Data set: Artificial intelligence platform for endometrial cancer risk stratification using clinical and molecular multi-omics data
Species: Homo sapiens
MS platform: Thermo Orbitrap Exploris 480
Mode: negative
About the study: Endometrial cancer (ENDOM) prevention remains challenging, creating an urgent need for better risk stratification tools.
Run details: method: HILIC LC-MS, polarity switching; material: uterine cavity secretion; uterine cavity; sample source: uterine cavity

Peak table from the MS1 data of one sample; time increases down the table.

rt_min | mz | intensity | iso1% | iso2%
6.40 | 280.104 | 1.0e6 | 11 | -
6.41 | 240.037 | 8.3e5 | - | -
6.41 | 165.005 | 6.3e5 | - | -
6.41 | 124.007 | 5.5e5 | - | -
6.43 | 113.024 | 8.3e5 | - | -
6.43 | 341.109 | 6.6e5 | 13 | -
6.43 | 159.078 | 4.7e5 | - | -
6.44 | 103.040 | 1.4e6 | - | -
6.44 | 166.015 | 1.1e6 | 11 | -
6.44 | 87.009 | 8.4e5 | - | -
6.45 | 99.009 | 2.8e6 | 6 | -
6.45 | 252.952 | 1.4e6 | 7 | 14
6.45 | 188.056 | 1.2e6 | 10 | -
6.45 | 122.025 | 1.2e6 | 7 | -
6.45 | 236.861 | 1.1e6 | - | -
6.46 | 331.072 | 2.4e6 | 15 | 4
6.46 | 369.028 | 1.4e6 | 13 | -
6.46 | 154.975 | 7.9e5 | - | -
6.46 | 221.067 | 7.9e5 | 11 | -
6.46 | 211.084 | 5.4e5 | - | -
6.46 | 342.017 | 5.3e5 | - | -
6.47 | 408.162 | 4.7e5 | - | -
6.48 | 647.215 | 1.3e6 | - | -
6.48 | 109.041 | 8.7e5 | - | -
6.48 | 246.013 | 3.7e5 | - | -
6.49 | 243.039 | 2.6e6 | - | -
6.49 | 280.995 | 2.0e6 | 8 | -
6.49 | 404.999 | 8.0e5 | 13 | 22
6.49 | 378.972 | 6.1e5 | - | -
6.49 | 318.076 | 5.7e5 | 14 | -
6.49 | 320.930 | 5.1e5 | - | -
6.49 | 367.043 | 4.5e5 | - | -
6.49 | 336.961 | 4.0e5 | - | -
6.49 | 476.949 | 3.9e5 | - | -
6.50 | 128.035 | 4.8e6 | - | -
6.50 | 147.030 | 3.9e6 | 5 | -
6.50 | 84.045 | 3.6e5 | - | -
6.51 | 88.040 | 4.4e6 | - | -
6.51 | 103.004 | 2.1e6 | - | -
6.51 | 193.035 | 1.8e6 | 7 | -
6.51 | 315.071 | 9.0e5 | - | -
6.51 | 189.088 | 6.6e5 | - | -
6.53 | 211.997 | 8.0e5 | - | -
6.53 | 309.974 | 5.4e5 | - | -
6.53 | 396.022 | 4.6e5 | 18 | -
6.54 | 130.051 | 3.1e6 | 6 | -
6.54 | 288.060 | 2.7e6 | 9 | 8
6.54 | 114.020 | 2.0e6 | 5 | -
6.54 | 156.030 | 1.2e6 | 8 | -
6.54 | 313.113 | 1.1e6 | - | -
6.54 | 146.059 | 7.5e5 | - | -
6.54 | 145.069 | 7.5e5 | - | -
6.54 | 101.072 | 6.4e5 | - | -
6.54 | 112.040 | 5.9e5 | - | -
6.54 | 331.085 | 5.7e5 | - | -
6.55 | 109.041 | 9.5e5 | - | -
6.56 | 131.046 | 3.9e6 | 6 | -
6.56 | 338.087 | 2.3e6 | 13 | 7
6.56 | 113.036 | 1.0e6 | - | -
6.56 | 572.080 | 7.9e5 | 25 | -
6.56 | 110.072 | 7.6e5 | - | -
6.56 | 380.059 | 4.3e5 | - | -
6.56 | 396.115 | 4.2e5 | - | -
6.57 | 93.046 | 1.5e6 | - | -
6.57 | 168.078 | 6.0e5 | - | -
6.57 | 190.037 | 4.0e5 | - | -
6.57 | 285.095 | 3.9e5 | - | -
6.57 | 257.078 | 3.8e5 | - | -
6.58 | 241.093 | 9.2e5 | 14 | -
6.58 | 78.959 | 7.5e5 | - | -
6.59 | 103.040 | 1.4e6 | - | -
6.59 | 118.051 | 8.2e5 | - | -
6.59 | 261.073 | 4.9e5 | - | -
6.59 | 136.052 | 4.0e5 | - | -
6.60 | 267.072 | 1.3e6 | 9 | -
6.60 | 192.018 | 1.1e6 | - | -
6.60 | 297.061 | 1.0e6 | 14 | 7
6.60 | 137.036 | 8.8e5 | - | -
6.60 | 347.088 | 7.3e5 | - | -
6.60 | 236.078 | 7.1e5 | - | -
6.60 | 253.050 | 6.4e5 | - | -
6.60 | 247.034 | 6.1e5 | - | -
6.61 | 115.004 | 1.4e6 | - | -
6.61 | 110.072 | 1.1e6 | - | -
6.61 | 78.959 | 9.9e5 | - | -
6.61 | 160.025 | 9.4e5 | - | -
6.61 | 116.035 | 7.5e5 | - | -
6.61 | 155.060 | 6.3e5 | - | -
6.61 | 201.099 | 5.2e5 | - | -
6.62 | 272.087 | 1.4e6 | - | -
6.62 | 322.113 | 1.3e6 | 17 | -
6.62 | 281.087 | 1.3e6 | - | -
6.62 | 331.114 | 9.0e5 | - | -
6.62 | 231.060 | 7.6e5 | - | -
6.62 | 96.970 | 7.2e5 | - | -
6.62 | 266.088 | 5.4e5 | - | -
6.62 | 278.929 | 5.3e5 | - | -
6.62 | 316.040 | 4.6e5 | - | -
6.64 | 115.004 | 2.1e6 | - | -
6.64 | 93.046 | 1.9e6 | - | -
6.64 | 75.009 | 1.2e6 | - | -
6.64 | 118.051 | 1.1e6 | - | -
6.64 | 383.114 | 9.1e5 | 22 | -
6.64 | 262.955 | 6.2e5 | - | -
6.64 | 354.082 | 5.8e5 | - | -
6.64 | 197.033 | 4.0e5 | - | -
6.64 | 230.039 | 3.8e5 | - | -
6.65 | 167.044 | 2.1e6 | - | -
6.65 | 116.929 | 1.7e6 | - | -
6.65 | 150.042 | 1.5e6 | - | -
6.65 | 172.958 | 1.2e6 | - | -
6.65 | 182.032 | 8.2e5 | - | -
6.65 | 194.906 | 7.0e5 | - | -
6.65 | 105.039 | 6.5e5 | - | -
6.65 | 606.942 | 6.0e5 | - | -
6.65 | 154.947 | 5.3e5 | - | -
6.65 | 344.958 | 5.2e5 | - | -
6.65 | 239.040 | 4.4e5 | - | -
6.65 | 139.026 | 4.0e5 | - | -
6.65 | 318.081 | 3.8e5 | - | -
6.66 | 426.961 | 6.2e5 | - | -
6.66 | 360.990 | 4.6e5 | - | -
6.66 | 238.994 | 3.8e5 | - | -
6.67 | 186.038 | 3.8e6 | - | -
6.67 | 236.065 | 3.7e6 | - | -
6.67 | 176.044 | 2.3e6 | - | -
6.67 | 119.017 | 1.2e6 | - | -
6.67 | 214.049 | 1.0e6 | - | -
6.67 | 236.999 | 9.7e5 | - | -
6.67 | 213.049 | 8.6e5 | - | -
6.67 | 249.047 | 8.4e5 | - | -
6.67 | 770.945 | 8.0e5 | - | -
6.67 | 309.068 | 7.8e5 | - | -
6.67 | 442.993 | 7.4e5 | - | -
6.67 | 413.053 | 7.2e5 | - | -
6.67 | 405.096 | 4.1e5 | - | -
6.68 | 266.005 | 2.9e6 | - | -
6.68 | 258.047 | 2.4e6 | - | -
6.68 | 430.011 | 2.0e6 | - | -
6.68 | 348.008 | 1.6e6 | - | -
6.68 | 184.002 | 1.0e6 | - | -
6.68 | 340.050 | 1.0e6 | - | -
6.68 | 372.026 | 9.0e5 | - | -
6.68 | 290.024 | 8.0e5 | - | -
6.68 | 432.047 | 7.8e5 | - | -
6.68 | 473.074 | 7.8e5 | - | -
6.68 | 582.980 | 6.3e5 | - | -
6.68 | 331.050 | 5.2e5 | - | -
6.68 | 350.044 | 5.1e5 | - | -
6.68 | 200.054 | 4.5e5 | - | -
6.68 | 319.003 | 4.5e5 | - | -
6.68 | 606.999 | 4.4e5 | - | -
6.68 | 170.044 | 4.2e5 | - | -
6.68 | 504.056 | 4.0e5 | - | -
6.69 | 128.035 | 5.5e6 | - | -
6.69 | 102.056 | 4.6e6 | - | -
6.69 | 228.049 | 3.7e6 | - | -
6.69 | 362.982 | 3.5e6 | - | -
6.69 | 124.007 | 3.1e6 | - | -
6.69 | 337.063 | 3.0e6 | - | -
6.69 | 320.997 | 2.6e6 | - | -
6.69 | 444.984 | 2.4e6 | - | -
6.69 | 280.979 | 2.4e6 | - | -
6.69 | 512.014 | 2.0e6 | - | -
6.69 | 676.020 | 1.9e6 | - | -
6.69 | 315.081 | 1.9e6 | - | -
6.69 | 594.017 | 1.8e6 | - | -
6.69 | 171.028 | 1.8e6 | - | -
6.69 | 118.970 | 1.6e6 | - | -
6.69 | 781.983 | 1.3e6 | - | -
6.69 | 699.981 | 1.1e6 | - | -
6.69 | 793.021 | 1.1e6 | - | -
6.69 | 389.992 | 1.1e6 | - | -
6.69 | 364.979 | 1.1e6 | - | -
6.69 | 454.030 | 9.7e5 | - | -
6.69 | 945.989 | 9.0e5 | - | -
6.69 | 391.071 | 8.7e5 | - | -
6.69 | 307.115 | 7.7e5 | - | -
6.69 | 156.028 | 7.7e5 | - | -
6.69 | 685.011 | 7.5e5 | - | -
6.69 | 446.982 | 7.0e5 | - | -
6.69 | 320.034 | 4.4e5 | - | -
6.70 | 441.048 | 2.3e6 | 15 | -
6.70 | 758.022 | 1.4e6 | - | -
6.70 | 100.040 | 1.3e6 | - | -
6.70 | 875.025 | 1.1e6 | - | -
6.70 | 981.473 | 8.8e5 | - | -
6.70 | 664.983 | 8.4e5 | - | -
6.70 | 690.994 | 8.1e5 | - | -
6.70 | 422.053 | 8.0e5 | - | -
6.70 | 772.473 | 7.2e5 | - | -
6.70 | 484.041 | 5.2e5 | - | -
6.70 | 577.060 | 4.4e5 | - | -
6.71 | 848.013 | 5.4e6 | 25 | -
6.71 | 769.059 | 1.3e6 | - | -
6.71 | 670.501 | 1.3e6 | - | -
6.71 | 957.027 | 9.9e5 | - | -
6.71 | 520.001 | 9.5e5 | - | -
6.71 | 618.035 | 9.1e5 | - | -
6.71 | 374.014 | 8.1e5 | - | -
6.71 | 746.986 | 8.0e5 | - | -
6.71 | 389.118 | 7.7e5 | - | -
6.71 | 456.017 | 5.6e5 | - | -
6.71 | 292.011 | 5.3e5 | - | -
6.71 | 552.011 | 5.0e5 | - | -
6.71 | 79.561 | 4.3e5 | - | -
6.71 | 208.020 | 4.3e5 | - | -
6.72 | 251.034 | 5.4e6 | 19 | -
6.72 | 684.007 | 4.9e6 | - | -
6.72 | 824.053 | 3.3e6 | - | -
6.72 | 523.051 | 3.0e6 | - | -
6.72 | 1012.019 | 3.0e6 | 35 | -
6.72 | 605.054 | 2.6e6 | - | -
6.72 | 536.033 | 2.3e6 | - | -
6.72 | 687.056 | 2.2e6 | - | -
6.72 | 887.490 | 2.0e6 | - | -
6.72 | 805.486 | 1.9e6 | - | -
6.72 | 141.007 | 1.8e6 | - | -
6.72 | 1094.022 | 1.7e6 | - | -
6.72 | 906.055 | 1.6e6 | - | -
6.72 | 863.987 | 1.4e6 | - | -
6.72 | 608.991 | 1.4e6 | - | -
6.72 | 723.484 | 1.2e6 | - | -
6.72 | 764.485 | 1.2e6 | 81 | -
6.72 | 225.024 | 1.0e6 | - | -
6.72 | 1035.980 | 9.9e5 | - | -
6.72 | 988.058 | 9.3e5 | - | -
6.72 | 360.048 | 8.4e5 | - | -
6.72 | 1027.991 | 8.0e5 | - | -
6.72 | 437.998 | 7.5e5 | - | -
6.72 | 355.995 | 6.5e5 | - | -
6.72 | 940.469 | 6.5e5 | - | -
6.72 | 1039.032 | 5.8e5 | - | -
6.72 | 282.975 | 5.3e5 | - | -
6.73 | 930.016 | 4.4e6 | 26 | -
6.73 | 602.004 | 1.8e6 | - | -
6.73 | 752.504 | 1.3e6 | 58 | -
6.73 | 711.503 | 1.2e6 | - | -
6.73 | 846.488 | 1.2e6 | - | -
6.73 | 953.977 | 1.0e6 | - | -
6.73 | 834.508 | 8.3e5 | - | -
6.73 | 73.339 | 6.2e5 | - | -
6.73 | 928.988 | 6.0e5 | - | -
6.73 | 82.451 | 5.2e5 | - | -
6.73 | 96.757 | 4.6e5 | - | -
6.73 | 712.004 | 4.3e5 | - | -
6.73 | 308.030 | 4.0e5 | - | -
6.75 | 141.026 | 2.3e6 | - | -
6.75 | 1000.982 | 2.2e6 | - | -
6.75 | 962.050 | 1.8e6 | - | -
6.75 | 141.005 | 9.8e5 | - | -
6.75 | 733.013 | 8.7e5 | - | -
6.75 | 524.996 | 8.4e5 | - | -
6.75 | 345.029 | 8.1e5 | - | -
6.75 | 854.475 | 6.5e5 | - | -
6.75 | 705.985 | 6.3e5 | - | -
6.76 | 731.012 | 5.4e6 | - | -
6.76 | 356.979 | 3.8e6 | - | -
6.76 | 590.967 | 2.0e6 | - | -
6.76 | 895.017 | 1.6e6 | - | -
6.76 | 438.982 | 9.3e5 | - | -
6.76 | 82.112 | 8.9e5 | - | -
6.76 | 404.003 | 8.4e5 | - | -
6.76 | 88.988 | 6.8e5 | - | -
6.76 | 899.471 | 6.4e5 | - | -
6.76 | 1188.949 | 6.1e5 | - | -
6.76 | 811.948 | 6.0e5 | - | -
6.76 | 256.236 | 5.7e5 | - | -
6.76 | 796.994 | 5.2e5 | - | -
6.77 | 373.010 | 5.4e6 | - | -
6.77 | 836.976 | 3.4e6 | 23 | -
6.77 | 181.009 | 3.2e6 | - | -
6.77 | 672.970 | 3.1e6 | - | -
6.77 | 575.997 | 2.8e6 | - | -
6.77 | 274.976 | 2.4e6 | - | -
6.77 | 813.015 | 2.3e6 | - | -
6.77 | 263.012 | 1.8e6 | - | -
6.77 | 526.988 | 1.6e6 | - | -
6.77 | 915.997 | 1.4e6 | - | -
6.77 | 602.988 | 1.3e6 | - | -
6.77 | 850.020 | 8.0e5 | - | -
6.77 | 417.037 | 7.7e5 | - | -
6.77 | 155.032 | 6.3e5 | - | -
6.77 | 718.045 | 5.4e5 | - | -
6.78 | 132.030 | 5.2e6 | - | -
6.78 | 754.973 | 4.1e6 | - | -
6.78 | 701.022 | 1.8e6 | - | -
6.78 | 977.021 | 1.1e6 | - | -
6.78 | 804.463 | 1.0e6 | - | -
6.78 | 717.965 | 1.0e6 | - | -
6.78 | 1044.053 | 9.8e5 | - | -
6.78 | 404.999 | 9.0e5 | - | -
6.78 | 821.504 | 8.5e5 | - | -
6.78 | 796.964 | 8.0e5 | - | -
6.78 | 592.028 | 7.4e5 | - | -
6.78 | 759.468 | 6.5e5 | - | -
6.79 | 482.024 | 4.0e6 | 15 | -
6.79 | 154.012 | 1.7e6 | - | -
6.79 | 927.468 | 1.2e6 | - | -
6.79 | 680.957 | 1.2e6 | - | -
6.79 | 942.940 | 9.0e5 | - | -
6.79 | 810.036 | 7.8e5 | - | -
6.79 | 1016.956 | 7.6e5 | - | -
6.79 | 1080.002 | 7.0e5 | - | -
6.79 | 487.003 | 6.7e5 | - | -
6.79 | 828.991 | 6.5e5 | - | -
6.79 | 963.053 | 6.5e5 | - | -
6.79 | 483.133 | 6.4e5 | - | -
6.79 | 97.673 | 4.5e5 | - | -
6.80 | 400.021 | 4.8e6 | 14 | -
6.80 | 669.990 | 1.1e6 | - | -
6.80 | 942.998 | 1.1e6 | - | -
6.80 | 651.010 | 9.4e5 | - | -
6.80 | 576.998 | 9.2e5 | - | -
6.80 | 214.033 | 9.0e5 | - | -
6.80 | 919.982 | 8.2e5 | - | -
6.80 | 980.449 | 7.7e5 | - | -
6.80 | 673.973 | 6.5e5 | - | -
6.80 | 632.949 | 4.9e5 | - | -
6.81 | 141.010 | 4.8e6 | - | -
6.81 | 564.027 | 3.4e6 | - | -
6.81 | 70.338 | 3.0e6 | - | -
6.81 | 646.031 | 2.4e6 | 24 | -
6.81 | 803.962 | 2.2e6 | - | -
6.81 | 728.033 | 1.9e6 | - | -
6.81 | 386.993 | 1.8e6 | - | -
6.81 | 833.993 | 1.6e6 | - | -
6.81 | 256.092 | 1.2e6 | - | -
6.81 | 657.498 | 1.0e6 | - | -
6.81 | 520.985 | 9.5e5 | - | -
6.81 | 82.004 | 7.7e5 | - | -
6.81 | 806.986 | 7.4e5 | - | -
6.81 | 1119.996 | 6.9e5 | - | -
6.81 | 100.335 | 6.3e5 | - | -
6.82 | 961.047 | 5.4e6 | - | -
6.82 | 1067.011 | 5.1e6 | 35 | 11
6.82 | 885.965 | 3.0e6 | - | -
6.82 | 1149.014 | 2.6e6 | 31 | -
6.82 | 619.019 | 2.4e6 | - | -
6.82 | 780.503 | 1.3e6 | - | -
6.82 | 669.479 | 1.0e6 | - | -
6.82 | 852.949 | 9.7e5 | - | -
6.82 | 480.122 | 8.9e5 | - | -
6.82 | 243.083 | 8.6e5 | - | -
6.82 | 1143.954 | 8.0e5 | - | -
6.82 | 481.008 | 7.5e5 | - | -
6.82 | 70.449 | 5.8e5 | - | -
6.83 | 926.967 | 5.0e6 | 26 | -
6.83 | 455.014 | 3.8e6 | - | -
6.83 | 832.983 | 3.8e6 | 64 | -
6.83 | 1090.973 | 3.7e6 | 33 | -
6.83 | 291.007 | 3.6e6 | - | -
6.83 | 780.000 | 3.4e6 | - | -
6.83 | 1043.050 | 3.1e6 | - | -
6.83 | 873.985 | 3.0e6 | - | -
6.83 | 918.979 | 2.8e6 | - | -
6.83 | 1172.976 | 2.6e6 | 31 | -
6.83 | 79.450 | 2.0e6 | - | -
6.83 | 1125.053 | 1.7e6 | 36 | -
6.83 | 493.994 | 1.6e6 | - | -
6.83 | 615.994 | 1.6e6 | - | -
6.83 | 874.486 | 1.4e6 | - | -
6.83 | 739.501 | 1.3e6 | - | -
6.83 | 243.049 | 1.2e6 | - | -
6.83 | 73.000 | 1.2e6 | - | -
6.83 | 698.499 | 1.2e6 | 72 | -
6.83 | 840.971 | 1.2e6 | - | -
6.83 | 398.120 | 1.1e6 | - | -
6.83 | 1102.952 | 1.1e6 | - | -
6.83 | 1078.993 | 1.1e6 | - | -
6.83 | 1024.942 | 9.6e5 | - | -
6.83 | 985.510 | 9.0e5 | - | -
6.83 | 862.505 | 8.7e5 | - | -
6.83 | 888.990 | 8.5e5 | - | -
6.83 | 1009.472 | 8.3e5 | 158 | -
6.83 | 423.112 | 7.6e5 | - | -
6.83 | 903.507 | 7.1e5 | - | -
6.83 | 1050.474 | 6.9e5 | - | -
6.83 | 763.965 | 6.6e5 | - | -
6.83 | 684.990 | 6.2e5 | - | -
6.83 | 306.015 | 5.5e5 | - | -
6.83 | 808.134 | 5.3e5 | - | -
6.83 | 143.024 | 4.8e5 | - | -
6.83 | 76.256 | 4.7e5 | - | -
6.84 | 1008.969 | 4.9e6 | 27 | -
6.84 | 791.981 | 4.9e6 | 23 | -
6.84 | 537.017 | 3.6e6 | 20 | -
6.84 | 914.986 | 3.2e6 | - | -
6.84 | 668.977 | 2.7e6 | - | -
6.84 | 967.967 | 2.4e6 | - | -
6.84 | 862.002 | 2.0e6 | - | -
6.84 | 751.481 | 1.6e6 | 98 | -
6.84 | 915.488 | 1.5e6 | - | -
6.84 | 82.112 | 1.3e6 | - | -
6.84 | 627.975 | 1.1e6 | - | -
6.84 | 893.952 | 1.1e6 | - | -
6.84 | 1082.985 | 1.0e6 | - | -
6.84 | 956.488 | 1.0e6 | - | -
6.84 | 732.016 | 9.8e5 | - | -
6.84 | 508.965 | 9.7e5 | - | -
